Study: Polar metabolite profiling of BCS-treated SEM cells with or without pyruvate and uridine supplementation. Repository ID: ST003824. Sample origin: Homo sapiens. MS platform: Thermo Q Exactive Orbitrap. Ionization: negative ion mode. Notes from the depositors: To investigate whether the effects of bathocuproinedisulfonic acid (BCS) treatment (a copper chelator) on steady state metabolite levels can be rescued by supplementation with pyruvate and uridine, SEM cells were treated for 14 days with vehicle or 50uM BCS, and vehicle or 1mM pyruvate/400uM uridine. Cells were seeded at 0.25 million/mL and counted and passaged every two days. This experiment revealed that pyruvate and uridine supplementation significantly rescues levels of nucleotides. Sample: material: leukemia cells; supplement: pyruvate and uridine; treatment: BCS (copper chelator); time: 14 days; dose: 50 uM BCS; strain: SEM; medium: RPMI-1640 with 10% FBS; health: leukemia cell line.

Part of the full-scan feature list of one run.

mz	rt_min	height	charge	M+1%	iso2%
873.383	17.89	6.3e5	-	-	-
228.944	17.89	4.9e5	-	-	-
686.781	17.89	3.8e5	-	-	-
124.972	17.89	3.8e5	-	-	-
825.062	17.89	3.6e5	-	-	-
228.941	17.89	3.5e5	-	-	-
294.886	17.89	3.3e5	-	-	-
408.884	17.89	3.1e5	-	-	-
873.716	17.89	2.5e5	-	-	-
394.852	17.89	2.2e5	-	-	-
270.929	17.89	2.1e5	-	-	-
646.791	17.89	2.0e5	-	-	-
182.923	17.89	2.0e5	-	-	-
297.914	17.89	1.8e5	-	-	-
168.962	17.89	1.8e5	-	-	-
230.947	17.89	1.8e5	-	-	-
574.821	17.89	1.8e5	-	-	-
138.999	17.89	1.5e5	-	-	-
694.804	17.89	1.3e5	-	-	-
253.927	17.89	1.1e5	-	-	-
460.824	17.89	9.2e4	-	-	-
458.909	17.89	9.2e4	-	-	-
390.922	17.89	8.6e4	-	-	-
324.951	17.89	7.5e4	-	-	-
392.855	17.91	3.7e5	-	-	-
567.831	17.91	2.1e5	-	-	-
228.908	17.91	1.7e5	-	-	-
228.913	17.91	1.4e5	-	-	-
96.988	17.92	1.3e6	-	-	-
144.975	17.92	1.3e6	-	-	-
256.927	17.92	1.2e6	-	-	-
82.975	17.92	9.4e5	-	-	-
522.863	17.92	8.7e5	-	-	-
767.418	17.92	6.9e5	-	-	-
484.850	17.92	6.4e5	-	-	-
468.855	17.92	5.6e5	1	11	-
613.301	17.92	5.2e5	1	13	-
696.774	17.92	4.4e5	-	-	-
803.073	17.92	4.0e5	-	-	-
792.746	17.92	3.3e5	-	-	-
673.799	17.92	3.2e5	-	-	-
182.989	17.92	2.6e5	-	-	-
124.001	17.92	2.5e5	-	-	-
73.978	17.92	1.8e5	-	-	-
648.120	17.92	1.7e5	-	-	-
82.087	17.92	1.7e5	-	-	-
860.720	17.92	1.6e5	-	-	-
91.638	17.92	1.6e5	-	-	-
971.694	17.92	1.4e5	-	-	-
401.081	17.92	1.3e5	-	-	-
218.968	17.92	1.2e5	-	-	-
732.762	17.92	1.2e5	-	-	-
378.886	17.92	1.2e5	-	-	-
100.219	17.92	1.1e5	-	-	-
161.976	17.92	1.1e5	-	-	-
93.861	17.92	1.1e5	-	-	-
590.815	17.92	9.2e4	-	-	-
72.534	17.92	8.7e4	-	-	-
350.929	17.92	8.6e4	-	-	-
282.940	17.92	7.6e4	-	-	-
666.282	17.94	6.5e5	2	68	-
588.836	17.94	5.1e5	-	-	-
508.838	17.94	4.0e5	1	12	-
458.827	17.94	2.3e5	-	-	-
561.321	17.94	8.5e4	-	-	-
80.012	17.94	1.3e6	-	-	-
272.921	17.94	1.0e6	-	-	-
362.891	17.94	9.4e5	-	-	-
402.884	17.94	8.4e5	-	-	-
983.677	17.94	7.4e5	-	-	-
164.964	17.94	6.0e5	-	-	-
480.852	17.94	5.4e5	-	-	-
508.834	17.94	5.1e5	1	9	-
295.405	17.94	4.3e5	-	-	-
309.951	17.94	3.8e5	-	-	-
203.986	17.94	3.6e5	-	-	-
812.749	17.94	3.5e5	-	-	-
156.955	17.94	3.4e5	-	-	-
79.865	17.94	3.3e5	-	-	-
767.751	17.94	2.9e5	-	-	-
692.785	17.94	2.3e5	-	-	-
248.895	17.94	2.2e5	-	-	-
237.932	17.94	2.0e5	-	-	-
895.706	17.94	1.7e5	-	-	-
185.976	17.94	1.7e5	-	-	-
628.831	17.94	1.7e5	-	-	-
683.778	17.94	1.5e5	-	-	-
70.313	17.94	1.5e5	-	-	-
527.330	17.94	1.4e5	-	-	-
136.983	17.94	1.3e5	-	-	-
87.974	17.94	1.3e5	-	-	-
641.778	17.94	1.2e5	-	-	-
257.922	17.94	1.1e5	-	-	-
284.958	17.94	1.1e5	-	-	-
293.919	17.94	1.0e5	-	-	-
661.775	17.94	9.6e4	-	-	-
314.918	17.94	6.3e4	-	-	-
269.958	17.96	5.0e5	-	-	-
453.850	17.97	1.5e6	1	10	-
908.711	17.97	1.1e6	-	-	-
950.693	17.97	9.4e5	-	-	-
802.740	17.97	9.0e5	-	-	-
789.408	17.97	8.2e5	-	-	-
754.087	17.97	8.1e5	-	-	-
686.281	17.97	8.0e5	1	14	-
838.062	17.97	7.3e5	-	-	-
719.265	17.97	7.2e5	2	106	-
772.250	17.97	6.9e5	-	-	-
633.296	17.97	6.6e5	2	65	-
732.094	17.97	6.4e5	-	-	-
970.688	17.97	6.4e5	-	-	-
739.261	17.97	6.2e5	-	-	-
895.372	17.97	5.5e5	-	-	-
825.231	17.97	5.5e5	-	-	-
845.229	17.97	5.5e5	-	-	-
91.639	17.97	4.9e5	-	-	-
878.214	17.97	4.3e5	-	-	-
162.966	17.97	3.6e5	-	-	-
898.210	17.97	3.1e5	2	86	-
620.815	17.97	2.3e5	-	-	-
580.813	17.97	1.8e5	-	-	-
931.028	17.97	1.7e5	-	-	-
85.752	17.97	1.6e5	-	-	-
840.763	17.97	1.6e5	-	-	-
76.199	17.97	1.5e5	-	-	-
400.654	17.97	1.4e5	-	-	-
674.300	17.97	1.2e5	-	-	-
92.021	17.97	9.9e4	-	-	-
73.727	17.97	9.7e4	-	-	-
526.828	17.99	7.4e5	1	15	-
294.938	17.99	1.8e5	-	-	-
306.922	17.99	1.0e5	-	-	-
399.884	17.99	7.9e4	-	-	-
482.871	17.99	1.5e6	-	-	-
202.953	17.99	1.3e6	-	-	-
164.978	17.99	9.6e5	-	-	-
296.908	17.99	7.3e5	-	-	-
792.245	17.99	7.2e5	-	-	-
860.052	17.99	7.1e5	-	-	-
277.925	17.99	6.6e5	-	-	-
560.317	17.99	6.4e5	-	-	-
547.827	17.99	5.7e5	-	-	-
171.960	17.99	4.4e5	-	-	-
162.953	17.99	4.1e5	-	-	-
400.840	17.99	3.7e5	-	-	-
779.763	17.99	3.3e5	-	-	-
726.779	17.99	3.2e5	-	-	-
99.006	17.99	3.0e5	-	-	-
706.783	17.99	3.0e5	-	-	-
244.963	17.99	2.9e5	-	-	-
789.742	17.99	2.9e5	-	-	-
343.897	17.99	2.7e5	-	-	-
754.422	17.99	2.7e5	-	-	-
944.026	17.99	2.6e5	-	-	-
832.745	17.99	2.3e5	-	-	-
134.973	17.99	2.2e5	-	-	-
162.904	17.99	2.1e5	-	-	-
82.973	17.99	2.0e5	-	-	-
600.816	17.99	1.9e5	-	-	-
449.861	17.99	1.8e5	-	-	-
246.942	17.99	1.7e5	-	-	-
295.038	17.99	1.3e5	-	-	-
684.111	17.99	1.3e5	-	-	-
489.853	17.99	1.2e5	-	-	-
384.875	17.99	1.1e5	-	-	-
392.938	17.99	9.9e4	-	-	-
83.726	17.99	9.2e4	-	-	-
418.903	17.99	8.9e4	-	-	-
683.443	18.01	4.6e5	-	-	-
294.876	18.01	1.4e5	-	-	-
440.923	18.01	1.3e5	-	-	-
654.300	18.01	7.3e4	-	-	-
667.286	18.01	6.8e4	-	-	-
190.955	18.02	1.1e6	-	-	-
163.963	18.02	8.1e5	-	-	-
772.750	18.02	4.7e5	-	-	-
228.922	18.02	4.1e5	-	-	-
123.971	18.02	3.5e5	-	-	-
188.930	18.02	2.7e5	-	-	-
228.840	18.02	2.0e5	-	-	-
454.351	18.02	1.9e5	2	74	-
165.973	18.02	1.9e5	-	-	-
188.870	18.02	1.5e5	-	-	-
122.931	18.02	1.4e5	-	-	-
334.732	18.02	1.1e5	-	-	-
481.887	18.02	7.9e4	-	-	-
253.927	18.02	7.8e4	-	-	-
314.900	18.04	1.5e6	-	-	-
348.888	18.04	9.8e5	-	-	-
507.835	18.04	9.4e5	-	-	-
190.943	18.04	4.9e5	-	-	-
878.715	18.04	4.1e5	-	-	-
162.953	18.04	3.7e5	-	-	-
838.397	18.04	2.6e5	-	-	-
176.976	18.04	2.3e5	-	-	-
580.313	18.04	1.9e5	-	-	-
84.991	18.04	1.7e5	-	-	-
311.938	18.04	1.3e5	-	-	-
390.923	18.04	1.1e5	-	-	-
100.001	18.04	1.1e5	-	-	-
